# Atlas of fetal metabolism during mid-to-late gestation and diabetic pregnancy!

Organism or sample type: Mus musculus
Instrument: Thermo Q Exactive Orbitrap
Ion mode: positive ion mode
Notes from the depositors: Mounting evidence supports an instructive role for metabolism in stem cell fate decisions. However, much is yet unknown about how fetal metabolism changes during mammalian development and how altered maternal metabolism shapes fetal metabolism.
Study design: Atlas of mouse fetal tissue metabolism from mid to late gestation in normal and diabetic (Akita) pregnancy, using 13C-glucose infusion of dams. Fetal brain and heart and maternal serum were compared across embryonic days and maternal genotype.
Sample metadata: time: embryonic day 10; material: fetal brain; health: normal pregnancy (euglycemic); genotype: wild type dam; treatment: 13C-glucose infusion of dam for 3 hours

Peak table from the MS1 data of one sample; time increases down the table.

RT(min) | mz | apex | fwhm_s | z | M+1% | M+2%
12.80 | 212.064 | 2.8e4 | 24 | - | - | -
12.80 | 220.925 | 2.4e4 | 213 | - | - | -
12.80 | 221.017 | 1.4e4 | 323 | - | - | -
12.80 | 158.922 | 1.3e4 | 177 | - | - | -
12.80 | 240.925 | 1.2e4 | 121 | - | - | -
12.80 | 322.909 | 1.1e4 | 80 | - | - | -
12.80 | 139.112 | 7.7e3 | 227 | - | - | -
12.80 | 82.014 | 7.2e3 | 195 | - | - | -
12.80 | 183.975 | 6.9e3 | 105 | - | - | -
12.80 | 215.163 | 6.9e3 | 220 | - | - | -
12.80 | 312.999 | 6.7e3 | 161 | - | - | -
12.80 | 134.081 | 6.4e3 | 225 | - | - | -
12.80 | 354.284 | 5.9e3 | 27 | - | - | -
12.80 | 246.922 | 5.9e3 | 62 | - | - | -
12.80 | 185.117 | 5.7e3 | 213 | - | - | -
12.80 | 83.061 | 5.4e3 | 27 | - | - | -
12.86 | 164.067 | 1.7e5 | 320 | 1 | 5 | -
12.86 | 391.960 | 1.4e4 | 83 | - | - | -
12.86 | 396.915 | 1.1e4 | 101 | - | - | -
12.86 | 180.062 | 9.9e3 | 178 | - | - | -
12.86 | 400.886 | 9.7e3 | 80 | - | - | -
12.86 | 318.938 | 8.8e3 | 98 | - | - | -
12.86 | 205.004 | 7.8e3 | 139 | - | - | -
12.86 | 193.988 | 7.2e3 | 108 | - | - | -
12.86 | 240.170 | 6.7e3 | 195 | - | - | -
12.86 | 183.101 | 6.5e3 | 213 | - | - | -
12.86 | 129.066 | 5.9e3 | 220 | - | - | -
12.86 | 410.030 | 5.4e3 | 38 | - | - | -
12.86 | 216.159 | 5.4e3 | 168 | - | - | -
12.86 | 179.010 | 5.0e3 | 52 | - | - | -
12.92 | 139.018 | 1.4e5 | 402 | - | - | -
12.92 | 275.090 | 1.6e4 | 271 | - | - | -
12.92 | 117.070 | 1.5e4 | 319 | - | - | -
12.92 | 189.123 | 8.2e3 | 72 | - | - | -
12.92 | 302.916 | 8.0e3 | 72 | - | - | -
12.92 | 309.094 | 6.4e3 | 42 | - | - | -
12.92 | 143.048 | 6.2e3 | 175 | - | - | -
12.92 | 142.123 | 5.1e3 | 186 | - | - | -
12.92 | 92.071 | 5.0e3 | 200 | - | - | -
12.92 | 154.086 | 4.8e3 | 141 | - | - | -
12.98 | 217.950 | 2.5e4 | 189 | - | - | -
12.98 | 242.999 | 1.6e4 | 178 | - | - | -
12.98 | 274.056 | 1.2e4 | 199 | - | - | -
12.98 | 252.163 | 1.1e4 | 24 | - | - | -
12.98 | 189.107 | 1.0e4 | 21 | - | - | -
12.98 | 400.222 | 8.6e3 | 24 | - | - | -
12.98 | 324.898 | 8.2e3 | 52 | - | - | -
12.98 | 288.253 | 5.7e3 | 24 | - | - | -
12.98 | 330.072 | 5.5e3 | 14 | - | - | -
12.98 | 225.123 | 5.1e3 | 186 | - | - | -
12.98 | 176.924 | 5.0e3 | 21 | - | - | -
12.98 | 274.273 | 4.6e3 | 88 | - | - | -
12.98 | 206.139 | 4.2e3 | 59 | - | - | -
13.03 | 190.132 | 3.0e4 | 31 | - | - | -
13.03 | 201.973 | 2.1e4 | 168 | - | - | -
13.03 | 144.113 | 1.7e4 | 27 | - | - | -
13.03 | 257.149 | 1.7e4 | 81 | - | - | -
13.03 | 211.117 | 1.5e4 | 27 | - | - | -
13.03 | 146.117 | 6.9e3 | 210 | - | - | -
13.03 | 215.102 | 6.7e3 | 192 | - | - | -
13.03 | 103.087 | 6.2e3 | 185 | - | - | -
13.03 | 142.052 | 4.4e3 | 154 | - | - | -
13.03 | 221.074 | 3.9e3 | 42 | - | - | -
13.09 | 142.948 | 8.7e4 | 220 | - | - | -
13.09 | 189.064 | 2.5e4 | 21 | - | - | -
13.09 | 212.052 | 1.7e4 | 74 | - | - | -
13.09 | 189.125 | 1.3e4 | 27 | - | - | -
13.09 | 189.162 | 1.1e4 | 31 | - | - | -
13.09 | 262.906 | 8.1e3 | 126 | - | - | -
13.09 | 336.914 | 6.9e3 | 24 | - | - | -
13.09 | 202.144 | 5.7e3 | 200 | - | - | -
13.09 | 200.164 | 5.4e3 | 137 | - | - | -
13.09 | 199.015 | 3.7e3 | 31 | - | - | -
13.15 | 212.178 | 5.8e4 | 28 | - | - | -
13.15 | 189.205 | 1.9e4 | 10 | - | - | -
13.15 | 189.067 | 1.7e4 | 21 | - | - | -
13.15 | 189.105 | 9.6e3 | 21 | - | - | -
13.15 | 157.086 | 4.7e3 | 186 | - | - | -
13.21 | 451.119 | 8.7e3 | 18 | - | - | -
13.21 | 170.129 | 5.2e3 | 32 | - | - | -
13.21 | 196.039 | 4.5e3 | 134 | - | - | -
13.26 | 270.181 | 6.9e3 | 165 | - | - | -
13.26 | 309.165 | 5.4e3 | 103 | - | - | -
13.26 | 118.091 | 4.4e3 | 14 | - | - | -
13.32 | 198.943 | 1.3e4 | 178 | - | - | -
13.32 | 104.082 | 1.0e4 | 46 | - | - | -
13.32 | 177.055 | 5.8e3 | 193 | - | - | -
13.32 | 399.144 | 4.5e3 | 63 | - | - | -
13.32 | 104.074 | 4.3e3 | 49 | - | - | -
13.38 | 184.133 | 5.1e3 | 189 | - | - | -
13.38 | 117.091 | 4.3e3 | 99 | - | - | -
13.38 | 198.905 | 4.2e3 | 35 | - | - | -
13.44 | 153.051 | 3.7e3 | 46 | - | - | -
13.44 | 182.117 | 3.7e3 | 42 | - | - | -
13.56 | 223.954 | 1.8e4 | 209 | - | - | -
13.56 | 87.045 | 4.0e3 | 21 | - | - | -
13.56 | 215.157 | 3.4e3 | 21 | - | - | -
13.62 | 212.063 | 5.4e4 | 21 | - | - | -
13.62 | 274.931 | 6.1e3 | 130 | - | - | -
13.62 | 118.091 | 4.4e3 | 46 | - | - | -
13.62 | 112.076 | 4.2e3 | 155 | - | - | -
13.68 | 212.131 | 4.3e4 | 32 | - | - | -
13.68 | 261.120 | 3.3e4 | 235 | - | - | -
13.68 | 100.040 | 5.5e3 | 175 | - | - | -
13.68 | 112.051 | 4.6e3 | 151 | - | - | -
13.73 | 145.108 | 1.0e4 | 36 | - | - | -
13.73 | 120.102 | 6.4e3 | 144 | - | - | -
13.73 | 300.201 | 4.3e3 | 50 | - | - | -
13.80 | 212.138 | 1.5e4 | 96 | - | - | -
13.80 | 212.124 | 1.2e4 | 28 | - | - | -
13.80 | 171.088 | 6.4e3 | 64 | - | - | -
13.80 | 118.098 | 5.1e3 | 14 | - | - | -
13.80 | 171.120 | 4.8e3 | 158 | - | - | -
13.85 | 257.932 | 2.2e5 | 25 | - | - | -
13.85 | 274.959 | 7.3e4 | 25 | - | - | -
13.85 | 262.888 | 6.4e4 | 28 | - | - | -
13.85 | 279.914 | 3.8e4 | 25 | - | - | -
13.85 | 284.870 | 3.4e4 | 25 | - | - | -
13.85 | 306.852 | 8.3e3 | 25 | - | - | -
13.85 | 325.896 | 8.1e3 | 25 | - | - | -
13.85 | 104.059 | 8.0e3 | 64 | - | - | -
13.85 | 320.927 | 7.5e3 | 94 | - | - | -
13.85 | 360.905 | 7.4e3 | 22 | - | - | -
13.85 | 118.072 | 6.9e3 | 75 | - | - | -
13.85 | 201.112 | 6.2e3 | 196 | - | - | -
13.85 | 469.019 | 6.0e3 | 18 | - | - | -
13.85 | 213.064 | 4.3e3 | 57 | - | - | -
13.85 | 185.154 | 4.3e3 | 74 | - | - | -
13.85 | 124.044 | 4.2e3 | 28 | - | - | -
13.85 | 236.112 | 3.8e3 | 50 | - | - | -
13.91 | 342.201 | 9.4e3 | 120 | - | - | -
13.91 | 278.861 | 5.6e3 | 25 | - | - | -
13.91 | 300.843 | 5.4e3 | 22 | - | - | -
13.91 | 172.110 | 3.8e3 | 18 | - | - | -
13.98 | 212.011 | 4.5e4 | 46 | 1 | 9 | -
14.03 | 405.850 | 5.5e3 | 21 | - | - | -
14.03 | 113.071 | 4.8e3 | 155 | - | - | -
14.09 | 337.898 | 1.2e5 | 29 | - | - | -
14.09 | 354.925 | 8.9e4 | 25 | - | - | -
14.09 | 359.880 | 3.1e4 | 25 | - | - | -
14.09 | 364.836 | 2.4e4 | 29 | - | - | -
14.09 | 400.895 | 8.1e3 | 21 | - | - | -
14.09 | 118.121 | 7.8e3 | 127 | - | - | -
14.09 | 386.817 | 6.9e3 | 21 | - | - | -
14.09 | 175.108 | 3.7e3 | 60 | - | - | -
14.09 | 150.027 | 3.6e3 | 36 | - | - | -
14.15 | 342.854 | 3.3e4 | 25 | - | - | -
14.15 | 171.172 | 6.3e3 | 176 | - | - | -
14.21 | 212.127 | 5.5e4 | 57 | - | - | -
14.21 | 118.100 | 7.2e3 | 64 | - | - | -
14.21 | 268.893 | 3.6e3 | 53 | - | - | -
14.21 | 314.179 | 3.5e3 | 32 | - | - | -
14.27 | 277.094 | 8.8e3 | 158 | - | - | -
14.27 | 274.175 | 5.9e3 | 120 | - | - | -
14.27 | 252.048 | 4.0e3 | 50 | - | - | -
14.27 | 306.181 | 4.0e3 | 25 | - | - | -
14.27 | 128.082 | 3.3e3 | 29 | - | - | -
14.27 | 225.196 | 3.3e3 | 21 | - | - | -
14.33 | 177.086 | 3.8e3 | 43 | - | - | -
14.39 | 141.051 | 3.7e4 | 246 | - | - | -
14.39 | 212.048 | 7.8e3 | 82 | - | - | -
14.39 | 331.944 | 7.8e3 | 192 | - | - | -
14.39 | 253.966 | 5.5e3 | 127 | - | - | -
14.39 | 427.931 | 5.3e3 | 148 | - | - | -
14.39 | 399.144 | 4.8e3 | 49 | - | - | -
14.39 | 118.091 | 4.1e3 | 29 | - | - | -
14.39 | 215.157 | 4.0e3 | 32 | - | - | -
14.39 | 230.175 | 3.2e3 | 18 | - | - | -
14.45 | 197.009 | 1.2e4 | 192 | - | - | -
14.45 | 240.998 | 5.0e3 | 144 | - | - | -
14.45 | 250.180 | 5.0e3 | 89 | - | - | -
14.45 | 156.138 | 3.8e3 | 53 | - | - | -
14.45 | 402.876 | 3.8e3 | 29 | - | - | -
14.45 | 167.034 | 3.6e3 | 29 | - | - | -
14.51 | 284.196 | 1.5e4 | 154 | - | - | -
14.51 | 212.075 | 1.1e4 | 57 | - | - | -
14.51 | 212.119 | 8.6e3 | 82 | - | - | -
14.51 | 193.002 | 4.4e3 | 99 | - | - | -
14.57 | 87.045 | 4.0e3 | 71 | - | - | -
14.57 | 179.990 | 3.6e3 | 50 | - | - | -
14.62 | 434.891 | 2.2e4 | 25 | - | - | -
14.62 | 417.864 | 9.4e3 | 25 | - | - | -
14.62 | 497.887 | 6.3e3 | 14 | - | - | -
14.62 | 439.847 | 6.0e3 | 22 | - | - | -
14.62 | 377.925 | 5.9e3 | 151 | - | - | -
14.62 | 156.990 | 4.2e3 | 35 | - | - | -
14.69 | 122.006 | 3.6e4 | 216 | - | - | -
14.69 | 313.954 | 4.6e3 | 76 | - | - | -
14.69 | 100.025 | 4.4e3 | 39 | - | - | -
14.69 | 196.118 | 3.8e3 | 82 | - | - | -
14.74 | 432.887 | 9.6e3 | 185 | - | - | -
14.74 | 280.983 | 9.3e3 | 192 | - | - | -
14.74 | 240.048 | 6.4e3 | 148 | - | - | -
14.74 | 195.974 | 5.3e3 | 165 | - | - | -
14.74 | 325.960 | 5.3e3 | 63 | - | - | -
14.74 | 352.971 | 5.0e3 | 98 | - | - | -
14.74 | 225.020 | 4.7e3 | 22 | - | - | -
14.74 | 414.876 | 4.3e3 | 59 | - | - | -
14.74 | 134.045 | 4.1e3 | 28 | - | - | -
14.74 | 384.220 | 3.6e3 | 35 | - | - | -
14.80 | 257.152 | 2.6e4 | 98 | - | - | -
14.80 | 118.082 | 4.5e3 | 176 | - | - | -
14.80 | 170.129 | 4.0e3 | 66 | - | - | -
14.87 | 258.119 | 1.6e4 | 42 | - | - | -
14.87 | 179.027 | 6.8e3 | 192 | - | - | -
14.92 | 198.001 | 2.8e4 | 168 | - | - | -
14.92 | 257.967 | 6.3e3 | 134 | - | - | -
14.92 | 260.997 | 4.8e3 | 105 | - | - | -
14.92 | 205.118 | 4.4e3 | 17 | - | - | -
14.92 | 199.014 | 4.1e3 | 70 | - | - | -
14.92 | 198.905 | 3.7e3 | 71 | - | - | -
14.92 | 230.175 | 3.4e3 | 21 | - | - | -
14.98 | 247.982 | 8.4e3 | 123 | - | - | -
14.98 | 275.978 | 6.3e3 | 151 | - | - | -
14.98 | 199.980 | 6.0e3 | 105 | - | - | -
14.98 | 171.053 | 4.6e3 | 73 | - | - | -
14.98 | 245.019 | 4.3e3 | 45 | - | - | -
15.04 | 163.033 | 1.6e4 | 223 | - | - | -
15.04 | 239.964 | 8.9e3 | 203 | - | - | -
15.04 | 437.924 | 6.8e3 | 116 | - | - | -
15.04 | 223.986 | 5.5e3 | 77 | - | - | -
15.04 | 124.004 | 5.4e3 | 193 | - | - | -
15.04 | 223.980 | 5.2e3 | 105 | - | - | -
15.04 | 199.990 | 4.6e3 | 141 | - | - | -
15.10 | 173.017 | 1.4e4 | 141 | - | - | -
15.10 | 304.936 | 5.9e3 | 179 | - | - | -
15.10 | 104.059 | 5.0e3 | 62 | - | - | -
15.10 | 190.144 | 4.4e3 | 130 | - | - | -
15.10 | 195.005 | 4.1e3 | 31 | - | - | -
15.15 | 137.984 | 3.9e4 | 217 | - | - | -
15.15 | 212.081 | 1.8e4 | 172 | - | - | -
15.15 | 370.981 | 1.3e4 | 144 | - | - | -
15.15 | 373.944 | 1.1e4 | 137 | - | - | -
15.15 | 256.983 | 7.7e3 | 137 | - | - | -
15.15 | 212.069 | 5.6e3 | 77 | - | - | -
15.15 | 187.108 | 4.1e3 | 48 | - | - | -
15.21 | 212.174 | 5.3e4 | 17 | - | - | -
15.21 | 346.981 | 2.3e4 | 123 | 1 | 17 | -
15.21 | 274.993 | 2.3e4 | 140 | - | - | -
15.21 | 251.978 | 1.8e4 | 140 | - | - | -
15.21 | 375.937 | 1.7e4 | 189 | - | - | -
15.21 | 291.068 | 1.3e4 | 215 | - | - | -
15.21 | 96.958 | 1.2e4 | 213 | - | - | -
15.21 | 239.932 | 1.1e4 | 209 | - | - | -
15.21 | 311.944 | 6.8e3 | 127 | - | - | -
15.21 | 403.937 | 6.4e3 | 144 | - | - | -
15.21 | 104.082 | 5.6e3 | 59 | - | - | -
15.21 | 137.980 | 5.1e3 | 137 | - | - | -
15.21 | 313.933 | 5.0e3 | 127 | - | - | -
15.21 | 545.998 | 4.9e3 | 87 | - | - | -
15.21 | 375.925 | 4.7e3 | 20 | - | - | -
15.21 | 419.914 | 4.6e3 | 91 | - | - | -
15.21 | 340.028 | 4.4e3 | 69 | - | - | -
15.27 | 250.994 | 2.5e4 | 148 | - | - | -
15.27 | 378.900 | 1.6e4 | 105 | 1 | 25 | -
15.27 | 157.028 | 1.1e4 | 305 | - | - | -
15.27 | 290.034 | 9.5e3 | 199 | - | - | -
15.27 | 453.902 | 5.9e3 | 116 | - | - | -
15.27 | 294.025 | 5.2e3 | 98 | - | - | -
15.27 | 180.003 | 4.8e3 | 20 | - | - | -
15.27 | 136.076 | 4.5e3 | 66 | - | - | -
15.27 | 143.070 | 4.2e3 | 87 | - | - | -
15.32 | 143.039 | 1.1e5 | 172 | - | - | -
15.32 | 193.095 | 5.6e4 | 179 | 1 | 8 | -
15.32 | 209.069 | 3.8e4 | 112 | - | - | -
15.32 | 351.937 | 2.6e4 | 140 | - | - | -
15.32 | 212.053 | 1.5e4 | 158 | - | - | -
15.32 | 269.004 | 1.1e4 | 76 | - | - | -
15.32 | 454.869 | 9.7e3 | 130 | - | - | -
15.32 | 277.957 | 9.2e3 | 144 | - | - | -
15.32 | 216.048 | 6.1e3 | 140 | - | - | -
15.32 | 355.944 | 5.5e3 | 168 | - | - | -
15.32 | 136.946 | 4.7e3 | 155 | - | - | -
15.32 | 203.223 | 4.3e3 | 48 | - | - | -
15.38 | 197.017 | 5.9e4 | 144 | - | - | -
15.38 | 212.178 | 5.7e4 | 34 | - | - | -
15.38 | 212.060 | 4.5e4 | 38 | - | - | -
15.38 | 158.217 | 1.4e4 | 31 | - | - | -
15.38 | 452.880 | 9.1e3 | 105 | - | - | -
15.38 | 179.010 | 4.7e3 | 126 | - | - | -
15.44 | 212.128 | 5.2e4 | 55 | 1 | 8 | -
15.44 | 273.959 | 3.8e4 | 115 | - | - | -
15.44 | 174.001 | 1.5e4 | 130 | - | - | -
15.44 | 158.186 | 1.4e4 | 31 | - | - | -
15.44 | 233.967 | 1.2e4 | 144 | - | - | -
15.44 | 118.100 | 7.0e3 | 55 | - | - | -
15.44 | 335.157 | 5.6e3 | 119 | - | - | -
15.44 | 156.003 | 4.6e3 | 31 | - | - | -
15.50 | 212.064 | 3.5e4 | 21 | - | - | -
15.50 | 162.070 | 8.7e3 | 161 | - | - | -
15.50 | 164.128 | 3.7e3 | 34 | - | - | -
15.50 | 129.091 | 3.7e3 | 65 | - | - | -
15.55 | 297.960 | 2.7e4 | 162 | - | - | -
15.55 | 202.068 | 1.8e4 | 126 | - | - | -
15.55 | 274.943 | 1.2e4 | 130 | - | - | -
15.55 | 173.117 | 6.2e3 | 223 | - | - | -
15.55 | 476.851 | 5.5e3 | 55 | - | - | -
15.55 | 400.885 | 5.5e3 | 98 | - | - | -
15.55 | 102.013 | 5.0e3 | 151 | - | - | -
15.55 | 140.959 | 4.4e3 | 69 | - | - | -
15.55 | 220.919 | 4.2e3 | 38 | - | - | -
15.61 | 158.188 | 1.2e4 | 21 | - | - | -
15.61 | 202.155 | 9.5e3 | 55 | - | - | -
15.61 | 158.172 | 8.1e3 | 31 | - | - | -
15.61 | 141.138 | 7.4e3 | 62 | - | - | -
15.61 | 203.052 | 4.3e3 | 28 | - | - | -
15.67 | 374.903 | 2.0e4 | 101 | - | - | -
15.67 | 142.026 | 1.1e4 | 62 | - | - | -
15.67 | 218.895 | 1.1e4 | 83 | - | - | -
15.67 | 212.078 | 8.3e3 | 55 | - | - | -
15.67 | 196.967 | 8.1e3 | 90 | - | - | -
15.67 | 212.121 | 6.2e3 | 38 | - | - | -
15.67 | 155.990 | 5.1e3 | 77 | - | - | -
15.67 | 156.990 | 4.1e3 | 34 | - | - | -
15.67 | 72.081 | 3.5e3 | 35 | - | - | -
15.67 | 156.138 | 3.2e3 | 24 | - | - | -
15.73 | 219.983 | 2.8e4 | 119 | - | - | -
15.73 | 257.152 | 2.4e4 | 35 | - | - | -
15.73 | 195.983 | 2.3e4 | 90 | - | - | -
15.73 | 418.892 | 1.9e4 | 101 | 1 | 22 | -
15.73 | 158.219 | 1.4e4 | 31 | - | - | -
15.73 | 159.162 | 1.4e4 | 59 | - | - | -
15.73 | 89.108 | 1.3e4 | 93 | - | - | -
15.73 | 222.921 | 1.2e4 | 206 | - | - | -
15.73 | 199.996 | 1.0e4 | 122 | - | - | -
15.73 | 300.922 | 8.5e3 | 112 | - | - | -
15.73 | 180.147 | 7.6e3 | 55 | - | - | -
15.73 | 536.862 | 6.6e3 | 41 | - | - | -
15.73 | 121.973 | 5.5e3 | 80 | - | - | -
15.73 | 356.005 | 5.3e3 | 80 | - | - | -
15.73 | 161.999 | 5.3e3 | 87 | - | - | -
15.73 | 135.080 | 4.7e3 | 162 | - | - | -
15.78 | 215.076 | 6.1e3 | 90 | - | - | -
15.78 | 118.101 | 6.1e3 | 24 | - | - | -
15.78 | 140.997 | 5.6e3 | 144 | - | - | -
15.78 | 144.043 | 4.9e3 | 133 | - | - | -
15.78 | 134.045 | 4.5e3 | 45 | - | - | -
15.84 | 119.040 | 6.3e4 | 143 | - | - | -
15.84 | 116.082 | 5.0e4 | 38 | - | - | -
15.84 | 212.131 | 4.1e4 | 31 | - | - | -
15.84 | 182.023 | 2.2e4 | 150 | - | - | -
15.84 | 158.144 | 1.1e4 | 28 | - | - | -
15.84 | 242.907 | 7.6e3 | 203 | - | - | -
15.84 | 118.053 | 7.4e3 | 165 | - | - | -
15.84 | 118.073 | 6.6e3 | 62 | - | - | -
15.84 | 178.903 | 5.8e3 | 123 | - | - | -
15.84 | 222.946 | 5.8e3 | 97 | - | - | -
15.84 | 240.918 | 5.7e3 | 48 | - | - | -
15.84 | 261.945 | 5.3e3 | 83 | - | - | -
15.84 | 115.123 | 5.0e3 | 38 | - | - | -
15.84 | 250.180 | 4.4e3 | 35 | - | - | -
15.84 | 188.092 | 4.1e3 | 17 | - | - | -
15.90 | 250.050 | 7.0e4 | 129 | 1 | 8 | 7
15.90 | 212.061 | 4.5e4 | 21 | - | - | -
15.90 | 296.925 | 2.6e4 | 55 | - | - | -
15.90 | 340.915 | 2.0e4 | 49 | - | - | -
15.90 | 422.864 | 1.0e4 | 45 | - | - | -
15.90 | 212.136 | 1.0e4 | 49 | - | - | -
15.90 | 120.024 | 9.0e3 | 137 | - | - | -
15.90 | 180.904 | 9.0e3 | 213 | - | - | -
15.90 | 378.873 | 8.7e3 | 35 | - | - | -
15.90 | 78.956 | 8.0e3 | 59 | - | - | -
15.90 | 215.973 | 7.2e3 | 122 | - | - | -
15.90 | 178.968 | 6.4e3 | 76 | - | - | -
15.90 | 260.912 | 5.2e3 | 35 | - | - | -
15.90 | 183.975 | 4.9e3 | 35 | - | - | -
15.90 | 300.201 | 3.9e3 | 21 | - | - | -
15.96 | 186.944 | 9.1e4 | 35 | 1 | 11 | 14
15.96 | 164.930 | 8.2e4 | 45 | - | - | -
15.96 | 162.929 | 4.6e4 | 76 | - | - | -
15.96 | 120.972 | 4.3e4 | 119 | - | - | -
15.96 | 203.956 | 3.6e4 | 112 | - | - | -
15.96 | 218.948 | 2.8e4 | 35 | - | - | -
15.96 | 166.046 | 2.6e4 | 239 | - | - | -
15.96 | 126.053 | 1.9e4 | 62 | - | - | -
15.96 | 406.887 | 1.8e4 | 24 | - | - | -
15.96 | 362.897 | 1.5e4 | 32 | - | - | -
15.96 | 262.938 | 9.4e3 | 24 | - | - | -
15.96 | 244.902 | 8.9e3 | 35 | - | - | -
15.96 | 159.996 | 8.1e3 | 32 | - | - | -
15.96 | 384.904 | 8.1e3 | 41 | - | - | -
15.96 | 238.898 | 7.5e3 | 69 | - | - | -
15.96 | 306.928 | 7.2e3 | 38 | - | - | -
15.96 | 146.925 | 7.0e3 | 32 | - | - | -
15.96 | 284.867 | 6.3e3 | 24 | - | - | -
15.96 | 280.911 | 6.2e3 | 14 | - | - | -
15.96 | 458.885 | 6.1e3 | 38 | - | - | -
15.96 | 266.914 | 6.0e3 | 24 | - | - | -
15.96 | 198.962 | 5.8e3 | 38 | - | - | -
15.96 | 462.857 | 5.4e3 | 28 | - | - | -
15.96 | 264.933 | 5.3e3 | 21 | - | - | -
15.96 | 122.970 | 5.0e3 | 76 | - | - | -
15.96 | 246.923 | 4.2e3 | 21 | - | - | -
16.01 | 202.921 | 8.9e4 | 38 | - | - | -
16.01 | 226.936 | 6.3e4 | 24 | 1 | 11 | 14
16.01 | 268.893 | 5.4e4 | 24 | - | - | -
16.01 | 184.920 | 4.1e4 | 31 | - | - | -
16.01 | 186.912 | 3.2e4 | 28 | - | - | -
16.01 | 204.922 | 1.4e4 | 25 | - | - | -
16.01 | 312.891 | 1.2e4 | 21 | - | - | -
